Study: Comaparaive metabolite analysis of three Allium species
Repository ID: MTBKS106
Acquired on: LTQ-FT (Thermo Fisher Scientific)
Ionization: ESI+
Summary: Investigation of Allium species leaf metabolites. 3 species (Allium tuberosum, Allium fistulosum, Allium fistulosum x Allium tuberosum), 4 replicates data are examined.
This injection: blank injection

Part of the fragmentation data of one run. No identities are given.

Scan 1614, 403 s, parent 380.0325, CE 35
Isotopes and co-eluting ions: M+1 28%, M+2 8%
311.999:100.0
311.214:26.2
310.031:5.3

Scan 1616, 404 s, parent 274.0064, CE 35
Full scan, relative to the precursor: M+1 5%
256.209:100.0
255.283:73.5
246.250:73.3
233.021:72.6
229.886:70.3
217.161:36.8
202.082:30.3
230.843:29.8
228.039:25.9
232.035:24.9
259.019:23.8
203.132:21.8
248.014:20.5
201.237:17.8
135.092:16.8
144.968:14.3
247.116:12.8
262.982:12.7

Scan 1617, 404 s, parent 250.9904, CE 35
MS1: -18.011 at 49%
234.932:100.0
232.973:70.3
243.289:13.9
223.078:8.9
207.079:8.5
208.906:7.6
205.025:6.3
136.086:4.7
174.081:4.2
210.024:3.9
235.989:3.1

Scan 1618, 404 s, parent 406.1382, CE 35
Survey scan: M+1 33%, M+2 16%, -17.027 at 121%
364.834:100.0
316.954:54.2
382.655:30.0
388.057:14.9
359.912:13.4
398.069:12.4
390.839:10.3
315.869:9.4
336.772:7.8
360.952:7.7
396.668:7.0
363.075:7.0
388.989:6.3
326.997:5.3
343.687:4.9
362.166:4.5
378.416:4.3
300.921:4.0

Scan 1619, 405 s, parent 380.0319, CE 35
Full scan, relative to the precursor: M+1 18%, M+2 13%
311.927:100.0

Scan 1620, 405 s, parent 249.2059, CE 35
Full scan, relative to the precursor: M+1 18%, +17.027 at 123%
173.008:100.0
115.009:34.3
117.104:12.8
231.062:8.2
175.022:7.6
101.115:6.0
204.962:5.5

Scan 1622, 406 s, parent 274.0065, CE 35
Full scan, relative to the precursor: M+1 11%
255.175:100.0
256.103:80.7
245.993:60.5
231.156:58.5
217.195:56.8
228.135:52.7
229.797:44.3
233.108:40.7
246.853:36.0
200.857:33.1
257.838:22.0
258.755:20.7
195.214:19.3
272.203:19.2
218.260:16.9
245.231:16.5
175.025:13.5
247.900:11.5

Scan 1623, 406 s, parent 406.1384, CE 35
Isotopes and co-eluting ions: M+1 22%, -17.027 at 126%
364.830:100.0
316.945:48.6
359.904:29.4
390.848:22.2
378.735:12.0
292.885:10.9
382.151:8.8
363.095:8.8
389.847:8.2
315.949:7.7
362.068:6.6
361.059:6.4
391.806:5.9
382.814:5.6
366.262:5.5
331.945:5.2
320.710:5.2
385.310:4.8

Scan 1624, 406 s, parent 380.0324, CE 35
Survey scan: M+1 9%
311.883:100.0

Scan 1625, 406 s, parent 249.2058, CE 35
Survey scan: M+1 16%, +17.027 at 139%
173.025:100.0
115.050:30.6
117.020:11.4
231.091:7.5
175.131:6.7
101.095:6.2
204.978:5.3

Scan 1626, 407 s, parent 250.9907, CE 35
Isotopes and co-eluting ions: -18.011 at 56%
234.903:100.0
233.038:92.8
222.922:12.4
207.045:10.3
242.994:9.1
174.093:8.2
204.972:5.8
208.983:5.7
210.128:5.4
180.178:4.5
236.047:4.2

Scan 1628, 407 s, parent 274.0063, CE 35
255.133:100.0
256.017:58.3
233.090:56.8
217.255:46.9
246.035:37.9
163.177:34.1
229.911:29.8
189.213:28.7
246.790:25.7
171.143:23.0
177.204:22.8
203.124:21.2
227.948:20.9
191.125:20.2
231.281:18.8
259.068:18.5
245.172:17.9
121.140:17.8

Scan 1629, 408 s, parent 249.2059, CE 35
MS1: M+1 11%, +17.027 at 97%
173.084:100.0
117.086:12.4
205.095:6.5
174.965:6.3
231.178:6.1
101.014:5.2
221.006:3.1

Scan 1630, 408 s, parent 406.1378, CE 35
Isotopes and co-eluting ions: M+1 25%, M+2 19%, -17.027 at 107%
364.897:100.0
316.774:49.4
360.034:23.0
361.812:15.9
315.805:15.6
388.200:12.1
391.887:10.2
377.780:7.9
379.943:5.7
392.765:4.9
251.247:4.5
332.720:3.5
362.924:3.5

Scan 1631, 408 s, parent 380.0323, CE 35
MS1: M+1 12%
311.887:100.0

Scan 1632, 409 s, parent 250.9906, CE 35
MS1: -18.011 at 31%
234.889:100.0
233.062:55.7
207.127:13.9
223.004:13.5
243.016:12.8
174.053:7.4
208.994:5.6
205.065:4.4
180.171:3.6
173.192:3.5
235.841:3.1

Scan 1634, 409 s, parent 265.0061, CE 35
248.995:100.0
247.161:6.8
191.033:6.7
221.072:5.6
250.014:4.9
219.018:4.8
232.829:4.5

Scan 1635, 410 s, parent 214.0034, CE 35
172.914:100.0

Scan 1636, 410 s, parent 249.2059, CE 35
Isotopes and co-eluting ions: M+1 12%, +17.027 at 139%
173.107:100.0
115.056:30.4
117.070:12.6
175.067:7.1
231.000:6.0

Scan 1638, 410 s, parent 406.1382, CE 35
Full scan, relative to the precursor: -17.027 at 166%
316.947:100.0
364.855:69.7
390.839:11.7
316.075:11.7
360.051:9.0
361.891:8.7
396.762:8.0
387.787:7.7
397.392:7.1
390.125:6.3
384.019:4.6
385.919:4.3
376.979:4.3
272.829:4.1
358.673:4.1
368.085:3.9
398.783:3.6

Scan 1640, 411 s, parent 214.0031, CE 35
172.991:100.0

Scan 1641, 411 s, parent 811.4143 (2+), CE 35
736.583:100.0
680.079:50.9
1164.490:15.7
737.576:13.2
788.620:12.8
666.122:11.7
1165.473:10.3
722.395:8.5
787.819:8.1
1221.599:7.7
723.050:7.0
681.008:7.0
1065.471:6.5
793.967:6.4
801.780:5.3
793.155:5.3
1066.445:4.6
1166.575:4.5

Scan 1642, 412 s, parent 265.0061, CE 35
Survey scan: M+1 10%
249.014:100.0
250.050:6.0
247.181:5.6
221.042:4.9
219.137:4.2
191.078:3.5

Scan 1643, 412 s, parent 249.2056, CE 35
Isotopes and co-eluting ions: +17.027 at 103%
173.018:100.0
115.050:32.5
117.061:13.0
175.094:7.0
230.976:5.9
101.075:5.7
205.010:3.3

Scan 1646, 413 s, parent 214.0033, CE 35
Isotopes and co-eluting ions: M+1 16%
172.902:100.0

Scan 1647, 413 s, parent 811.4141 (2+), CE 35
737.015:100.0
736.314:98.7
679.865:51.9
680.571:48.5
1164.582:25.7
787.945:23.0
722.702:20.8
666.051:19.4
1165.564:15.1
788.660:14.9
793.674:10.4
1221.599:10.0
1065.454:9.6
801.710:8.9
728.069:7.0
1222.625:6.2
1066.524:6.2
1166.578:6.1

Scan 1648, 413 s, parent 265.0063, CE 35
249.021:100.0
250.023:7.6
247.221:5.7
220.983:5.1

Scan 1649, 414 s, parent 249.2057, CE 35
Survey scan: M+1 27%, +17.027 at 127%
173.007:100.0
114.979:31.2
117.035:12.4
175.042:10.4
101.086:5.7
230.953:5.7

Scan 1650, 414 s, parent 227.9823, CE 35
186.978:100.0
211.191:16.2
200.183:15.4
196.121:15.1
210.241:11.5
102.111:10.6
184.013:8.6
191.076:8.5
172.122:8.3
181.812:8.0
205.004:7.3
135.142:7.0
192.192:6.3
197.937:6.2
165.100:6.2
111.127:5.8
166.050:5.2
212.988:4.7

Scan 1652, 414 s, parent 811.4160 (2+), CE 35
736.629:100.0
680.107:56.1
737.580:16.8
788.161:15.2
1164.590:14.5
666.067:13.3
722.740:12.5
1165.617:10.0
681.103:9.3
1065.555:6.2
1222.563:5.7
1221.612:5.6
667.094:5.6
793.119:5.6
727.953:5.5
994.462:5.4
801.805:5.3
1166.634:4.8

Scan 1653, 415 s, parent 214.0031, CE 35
172.915:100.0

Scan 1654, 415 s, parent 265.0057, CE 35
248.977:100.0
249.958:5.1
247.235:4.5
191.121:3.4
221.079:3.2

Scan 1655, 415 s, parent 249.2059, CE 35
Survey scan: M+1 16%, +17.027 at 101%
173.051:100.0
115.114:26.5
117.074:11.8
230.979:6.4
101.073:5.3
175.167:5.3
204.945:4.6

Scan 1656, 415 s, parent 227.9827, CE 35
186.979:100.0
210.146:53.5
209.079:34.3
211.238:33.9
87.983:25.6
199.191:25.4
184.142:20.3
182.158:19.2
101.963:17.8
212.033:11.3
185.161:10.6
130.075:10.4
175.157:9.5
195.891:8.2
165.015:8.2
92.865:7.0
205.155:6.9
200.097:6.4

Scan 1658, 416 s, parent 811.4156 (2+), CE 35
736.604:100.0
680.095:47.6
788.081:17.1
1164.553:15.4
722.660:13.4
737.529:13.1
666.080:11.3
1165.600:9.4
681.014:8.6
793.310:8.6
1065.485:7.0
1221.588:6.9
801.711:5.7
789.119:5.3
1222.593:4.4
1066.547:4.3
727.738:4.0
994.419:3.8

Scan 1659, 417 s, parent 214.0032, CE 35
172.952:100.0

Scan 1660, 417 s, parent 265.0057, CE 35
248.998:100.0
247.050:5.2
250.036:5.1
221.055:4.0
191.052:4.0

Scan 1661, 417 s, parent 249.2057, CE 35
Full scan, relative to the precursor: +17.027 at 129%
173.005:100.0
115.061:30.2
117.082:12.4
175.002:7.6
230.965:6.5
205.095:4.1

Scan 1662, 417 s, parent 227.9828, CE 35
186.995:100.0
208.985:39.6
210.158:30.4
211.268:22.0
165.186:17.0
184.092:15.8
212.245:14.0
135.131:11.8
215.806:10.5
200.044:9.0
193.212:8.9
166.167:8.1
185.176:7.6
192.095:7.4
186.063:6.5
205.041:6.1
175.095:6.1
156.016:5.9

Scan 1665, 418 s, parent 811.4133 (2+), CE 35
736.616:100.0
680.115:44.6
788.131:15.0
737.544:13.9
1164.582:13.5
722.626:11.7
1165.575:10.3
793.749:8.4
681.034:8.0
666.563:8.0
1221.548:7.5
801.713:6.9
665.768:5.9
1065.522:5.9
1222.575:4.5
994.436:4.3
727.633:4.1
789.073:3.7

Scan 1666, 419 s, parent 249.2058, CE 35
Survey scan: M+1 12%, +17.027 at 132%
173.014:100.0
115.072:32.6
116.992:11.6
175.144:7.0
101.070:6.1
230.937:3.8
205.101:3.2

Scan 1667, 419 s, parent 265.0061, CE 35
249.042:100.0
247.091:6.9
221.049:5.0
250.016:4.7
191.166:3.3

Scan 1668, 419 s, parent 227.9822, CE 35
186.955:100.0
209.207:26.8
210.138:22.5
165.119:11.5
196.155:10.2
211.128:10.0
199.248:8.9
102.104:8.2
199.978:7.8
95.094:6.7
166.173:6.4
116.158:5.2
172.224:4.6
184.035:4.5
212.086:4.5
185.216:3.9
175.220:3.5
97.031:3.2

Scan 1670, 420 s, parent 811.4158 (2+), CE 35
736.610:100.0
680.547:34.7
679.769:19.5
737.528:19.4
1164.501:16.0
666.013:13.0
1165.586:12.9
787.833:11.0
723.018:8.3
788.436:8.2
1065.457:6.9
722.333:6.8
793.206:6.6
801.689:6.6
1221.606:6.4
789.137:5.5
727.589:4.7
1166.661:4.6

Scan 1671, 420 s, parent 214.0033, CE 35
172.954:100.0

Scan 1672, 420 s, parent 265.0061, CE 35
249.009:100.0
247.098:6.4
249.993:5.7
221.067:4.9
218.919:3.3

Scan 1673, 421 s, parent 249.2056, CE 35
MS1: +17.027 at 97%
172.994:100.0
114.970:31.6
117.111:12.3
231.047:7.2
175.008:7.0
100.963:5.9
205.065:3.7

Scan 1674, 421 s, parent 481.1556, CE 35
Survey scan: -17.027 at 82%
439.944:100.0
463.489:9.7
438.842:7.8
457.391:6.8
435.090:5.0
466.935:3.6
431.232:3.5
466.012:3.2
407.751:3.1

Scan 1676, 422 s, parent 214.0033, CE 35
172.967:100.0

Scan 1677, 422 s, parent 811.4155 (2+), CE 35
737.024:100.0
736.301:86.1
680.092:78.7
788.158:26.3
1164.495:25.8
1165.510:19.3
722.589:19.1
666.027:18.8
681.033:17.8
1065.479:10.4
802.030:9.8
793.592:8.9
1222.561:8.6
1221.548:8.6
788.929:7.7
727.765:7.1
792.847:6.4
994.358:6.3

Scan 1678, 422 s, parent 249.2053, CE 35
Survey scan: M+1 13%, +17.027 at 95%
173.035:100.0
115.021:33.0
117.067:14.0
174.973:7.2
230.945:6.2
205.018:3.0

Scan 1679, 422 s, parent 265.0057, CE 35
249.006:100.0
250.160:5.7
247.174:4.6
220.996:4.4
191.088:4.4

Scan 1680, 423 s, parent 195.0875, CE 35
138.053:100.0
177.096:5.7
154.032:3.5

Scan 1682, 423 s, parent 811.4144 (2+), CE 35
736.566:100.0
680.076:41.6
737.508:20.8
1164.575:13.2
722.605:13.1
666.089:12.4
788.579:11.3
681.106:11.0
787.831:10.0
1165.574:8.6
1221.536:7.6
1065.457:6.0
802.063:5.4
793.157:5.1
1222.640:3.9
727.659:3.8
666.982:3.7
308.169:3.5

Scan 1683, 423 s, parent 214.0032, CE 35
172.975:100.0
102.089:5.2

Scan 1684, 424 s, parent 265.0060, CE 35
249.006:100.0
249.981:4.6
221.037:4.1
191.090:4.0
247.030:3.4

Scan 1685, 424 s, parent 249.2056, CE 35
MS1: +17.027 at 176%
173.027:100.0
115.128:32.1
117.099:14.0
175.109:8.8
101.058:5.9
231.207:4.4
205.073:3.9

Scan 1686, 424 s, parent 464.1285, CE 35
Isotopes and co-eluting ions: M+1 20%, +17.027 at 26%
418.036:100.0
372.005:91.4
422.969:79.2
446.237:73.8
447.084:46.8
441.160:42.6
430.800:42.6
431.736:35.4
280.899:31.6
194.989:30.9
428.875:30.9
442.809:29.7
435.912:28.8
321.390:25.0
335.960:21.5
334.997:21.4
404.887:20.3
207.841:19.3

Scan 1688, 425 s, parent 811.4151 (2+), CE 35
736.586:100.0
680.053:47.9
737.502:19.3
1164.513:14.8
788.562:10.8
722.614:10.7
1165.470:10.2
787.787:10.1
680.990:9.6
666.463:8.7
1221.584:7.5
793.248:7.1
801.751:7.0
1065.573:7.0
665.794:6.9
1166.593:4.5
727.629:3.5
1066.486:3.5

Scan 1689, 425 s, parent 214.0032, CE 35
172.943:100.0

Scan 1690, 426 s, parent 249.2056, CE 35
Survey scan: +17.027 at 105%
173.008:100.0
115.034:33.8
117.062:13.7
174.938:10.1
101.128:7.6
231.142:4.3
204.990:3.4

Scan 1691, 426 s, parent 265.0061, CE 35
249.028:100.0
250.039:4.0
247.087:3.9
191.073:3.1

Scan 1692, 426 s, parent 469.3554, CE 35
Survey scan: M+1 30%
452.992:100.0
453.960:72.9
454.889:54.8
427.697:36.2
425.334:35.0
451.095:22.6
424.126:20.4
442.014:14.9
438.884:13.0
411.690:12.8
437.120:8.3
321.253:7.7
423.445:7.2
440.098:7.0
344.252:6.5
422.130:6.5
348.281:6.3
395.861:6.2

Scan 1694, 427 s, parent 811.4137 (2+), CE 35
736.562:100.0
680.060:45.5
737.507:22.9
788.100:17.6
1164.511:15.9
722.571:12.1
666.056:11.7
1165.596:11.1
681.001:10.5
793.230:7.3
1065.433:7.3
1221.531:7.0
1222.587:5.4
727.712:5.3
789.155:4.9
794.058:4.8
801.674:4.6
994.505:4.5

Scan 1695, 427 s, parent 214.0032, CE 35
172.931:100.0

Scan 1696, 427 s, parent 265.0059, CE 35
249.003:100.0
250.154:6.0
247.080:5.4
190.999:4.5
221.075:3.2
237.016:3.1

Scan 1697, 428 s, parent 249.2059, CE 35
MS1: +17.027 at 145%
173.034:100.0
115.038:32.1
117.038:12.3
175.082:7.4
205.121:6.9
231.014:5.8

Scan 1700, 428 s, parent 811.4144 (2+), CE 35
736.606:100.0
680.521:30.5
679.799:26.4
737.595:24.0
1164.541:14.7
666.157:14.3
788.552:13.1
1165.464:9.2
723.017:8.0
787.846:7.5
802.064:6.2
722.323:5.0
1221.590:4.8
793.364:4.6
1166.547:4.3
1065.499:4.3
1222.543:4.2
727.678:4.1

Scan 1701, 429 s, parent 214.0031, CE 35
172.991:100.0

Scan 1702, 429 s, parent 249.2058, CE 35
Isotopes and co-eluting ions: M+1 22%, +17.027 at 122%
173.089:100.0
117.093:12.5
175.016:5.8
231.026:4.9
101.083:4.7
205.133:3.4

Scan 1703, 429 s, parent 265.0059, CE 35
248.984:100.0
249.975:5.5
221.034:4.3
247.117:3.4

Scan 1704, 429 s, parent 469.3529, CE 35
453.984:100.0
453.096:87.4
454.985:28.1
423.040:27.7
424.157:24.7
428.068:15.7
451.229:15.5
425.052:13.5
353.162:13.4
442.026:12.9
412.048:12.1
340.408:9.6
441.044:9.4
418.419:9.2
325.147:8.1
408.774:7.4
381.808:6.3
308.092:6.2

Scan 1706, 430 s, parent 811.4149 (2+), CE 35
736.608:100.0
680.097:49.7
788.175:24.9
737.481:20.2
1164.568:15.1
723.094:10.3
665.875:9.6
680.975:9.4
1165.566:9.2
666.547:8.9
1065.531:7.9
793.196:7.8
722.445:7.1
1221.699:6.9
727.905:5.5
1222.652:5.1
801.667:5.1
994.390:4.8

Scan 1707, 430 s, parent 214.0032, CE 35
173.047:100.0
102.094:4.0
